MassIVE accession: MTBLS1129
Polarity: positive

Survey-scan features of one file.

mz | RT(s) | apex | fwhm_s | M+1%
461.754 | 187 | 1.1e4 | 2 | 48
500.724 | 187 | 1.0e4 | 2 | 58
793.440 | 187 | 8.8e3 | 2 | 41
556.658 | 187 | 6.8e3 | 1 | -
489.323 | 187 | 5.7e3 | 3 | -
984.472 | 187 | 5.6e3 | 2 | 51
261.160 | 187 | 4.9e3 | 2 | -
126.989 | 187 | 4.5e3 | 2 | -
446.263 | 187 | 4.3e3 | 2 | -
521.282 | 188 | 1.1e4 | 2 | 59
713.687 | 189 | 1.8e4 | 2 | 83
273.166 | 189 | 1.5e4 | 3 | 16
236.999 | 189 | 5.9e3 | 5 | -
545.256 | 189 | 4.7e3 | 3 | -
545.003 | 189 | 4.4e3 | 3 | -
229.139 | 189 | 2.1e4 | 6 | -
260.185 | 189 | 1.4e4 | 2 | -
217.107 | 189 | 8.7e3 | 3 | -
173.080 | 189 | 4.4e3 | 3 | -
394.196 | 190 | 9.6e3 | 3 | -
383.167 | 190 | 4.9e3 | 2 | -
762.890 | 190 | 4.4e3 | 3 | 68
168.024 | 190 | 4.4e3 | 53 | -
610.516 | 190 | 6.4e3 | 2 | -
527.947 | 190 | 5.5e3 | 2 | 86
610.914 | 190 | 4.5e3 | 2 | -
160.043 | 191 | 2.3e4 | 2 | -
350.116 | 191 | 1.9e4 | 2 | 17
505.298 | 191 | 4.1e3 | 2 | 68
582.652 | 191 | 4.3e3 | 2 | -
581.322 | 192 | 1.3e4 | 2 | 63
218.151 | 192 | 6.8e3 | 4 | -
574.309 | 192 | 5.9e3 | 3 | 47
574.063 | 192 | 5.4e3 | 2 | 79
976.513 | 192 | 4.6e3 | 2 | 60
608.624 | 192 | 7.1e3 | 2 | 95
720.846 | 192 | 6.5e3 | 3 | 41
912.426 | 192 | 6.1e3 | 2 | 105
626.862 | 192 | 2.0e4 | 3 | 70
272.933 | 192 | 9.0e3 | 22 | -
